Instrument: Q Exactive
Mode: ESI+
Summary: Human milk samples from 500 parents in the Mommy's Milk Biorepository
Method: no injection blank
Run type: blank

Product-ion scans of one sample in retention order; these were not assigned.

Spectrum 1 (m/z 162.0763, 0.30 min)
+++ (>50%) | 61.029 / 69.034 / 74.060 / 85.029 / 116.071 / 117.055 / 134.081 / 144.066 / 162.076
++ (10-50%) | 60.045 / 73.029 / 84.960 / 91.039 / 96.044 / 97.028 / 98.060 / 99.044 / 145.076

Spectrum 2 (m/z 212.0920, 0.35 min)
+++ (>50%) | 81.070 / 88.076 / 111.044 / 134.060 / 148.076 / 194.081 / 212.092
++ (10-50%) | 69.070 / 80.050 / 81.034 / 83.022 / 95.086 / 149.071 / 157.076 / 166.087 / 185.071 / 195.077 / 195.102

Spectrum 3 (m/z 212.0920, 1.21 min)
+++ (>50%) | 81.070 / 88.076 / 111.044 / 134.060 / 148.076 / 149.071 / 194.081 / 212.092
++ (10-50%) | 71.050 / 79.055 / 81.034 / 95.086 / 121.101 / 127.039 / 166.087 / 185.071 / 194.118 / 195.077

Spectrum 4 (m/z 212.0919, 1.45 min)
+++ (>50%) | 88.076 / 134.060 / 194.081 / 212.092
++ (10-50%) | 81.034 / 81.070 / 93.070 / 95.049 / 95.086 / 95.911 / 111.044 / 121.102 / 130.065 / 135.117 / 148.076 / 176.071 / 185.071 / 195.076

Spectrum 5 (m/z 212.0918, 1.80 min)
+++ (>50%) | 69.070 / 80.050 / 88.076 / 111.044 / 149.071 / 194.081 / 212.092
++ (10-50%) | 81.034 / 81.070 / 83.086 / 93.070 / 95.049 / 107.086 / 134.060 / 148.076 / 177.102 / 185.072 / 193.097

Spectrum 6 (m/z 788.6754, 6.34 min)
+++ (>50%) | 184.074
++ (10-50%) | 86.097 / 185.077
+ (<10%) | 125.000

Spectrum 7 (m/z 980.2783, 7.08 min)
+++ (>50%) | 73.047 / 91.057 / 149.045 / 239.095 / 299.062
++ (10-50%) | 167.056 / 221.084 / 225.043 / 281.051 / 285.010 / 300.063 / 355.070 / 356.072 / 359.029 / 429.090
+ (<10%) | 91.891 / 227.022 / 360.028

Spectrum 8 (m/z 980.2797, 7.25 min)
+++ (>50%) | 73.047 / 91.057 / 239.095 / 299.062
++ (10-50%) | 149.045 / 167.056 / 221.085 / 225.043 / 281.051 / 285.009 / 295.103 / 300.063 / 355.070 / 356.070 / 359.029 / 429.090
+ (<10%) | 227.022 / 360.029

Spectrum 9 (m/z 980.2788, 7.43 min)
+++ (>50%) | 73.047 / 91.058 / 149.045 / 167.056 / 239.095 / 299.062
++ (10-50%) | 221.085 / 225.043 / 281.051 / 285.010 / 300.062 / 355.071 / 359.029 / 429.090
+ (<10%) | 227.022 / 240.095 / 341.017 / 344.977

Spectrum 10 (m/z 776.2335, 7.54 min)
+++ (>50%) | 73.047 / 91.057 / 285.010 / 299.062
++ (10-50%) | 149.045 / 167.055 / 223.064 / 225.043 / 227.023 / 281.051 / 286.010 / 300.063 / 355.071 / 359.029 / 360.028
+ (<10%) | 356.070 / 546.456 / 618.901

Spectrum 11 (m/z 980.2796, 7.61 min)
+++ (>50%) | 73.047 / 91.058 / 167.056 / 299.062
++ (10-50%) | 149.045 / 221.085 / 225.043 / 239.095 / 281.051 / 285.010 / 300.062 / 355.070 / 359.029
+ (<10%) | 226.043 / 227.023 / 341.018 / 344.977 / 429.089

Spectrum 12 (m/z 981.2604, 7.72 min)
+++ (>50%) | 73.047 / 91.057 / 149.045 / 167.056 / 225.043 / 239.095 / 299.062
++ (10-50%) | 221.085 / 240.095 / 281.051 / 285.010 / 300.062 / 344.977 / 355.070 / 359.029
+ (<10%) | 227.023 / 301.059 / 360.029

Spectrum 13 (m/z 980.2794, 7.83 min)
+++ (>50%) | 239.095 / 299.062
++ (10-50%) | 73.047 / 91.057 / 149.045 / 167.056 / 221.085 / 225.043 / 281.051 / 285.010 / 300.062 / 355.070 / 356.071 / 359.029 / 429.089
+ (<10%) | 227.022 / 295.103 / 415.038

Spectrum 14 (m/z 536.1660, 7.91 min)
+++ (>50%) | 299.062
++ (10-50%) | 73.047 / 91.057 / 149.045 / 167.056 / 281.051 / 300.062
+ (<10%) | 221.084 / 223.064 / 239.095 / 282.051 / 283.031 / 301.058 / 344.977 / 359.029 / 415.037

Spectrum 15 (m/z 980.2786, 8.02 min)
+++ (>50%) | 73.047 / 91.058 / 149.045 / 167.056 / 299.062
++ (10-50%) | 221.085 / 225.043 / 227.022 / 239.095 / 281.051 / 285.010 / 300.062 / 355.071 / 359.029
+ (<10%) | 91.893 / 268.979 / 286.010 / 429.088

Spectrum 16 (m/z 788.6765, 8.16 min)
+++ (>50%) | 184.073
++ (10-50%) | 86.097 / 185.077
+ (<10%) | 81.070 / 95.086 / 125.000

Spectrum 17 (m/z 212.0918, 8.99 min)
+++ (>50%) | 88.076 / 111.044 / 134.060 / 148.076 / 194.082 / 212.092
++ (10-50%) | 67.055 / 80.050 / 81.070 / 83.049 / 85.029 / 97.029 / 110.060 / 121.101 / 149.071 / 184.087 / 185.071 / 195.077

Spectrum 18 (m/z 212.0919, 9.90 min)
+++ (>50%) | 88.076 / 194.081 / 212.092
++ (10-50%) | 80.050 / 86.037 / 93.070 / 98.060 / 107.086 / 111.044 / 122.060 / 134.060 / 140.116 / 148.076 / 149.071 / 166.087 / 177.103 / 185.071 / 186.141
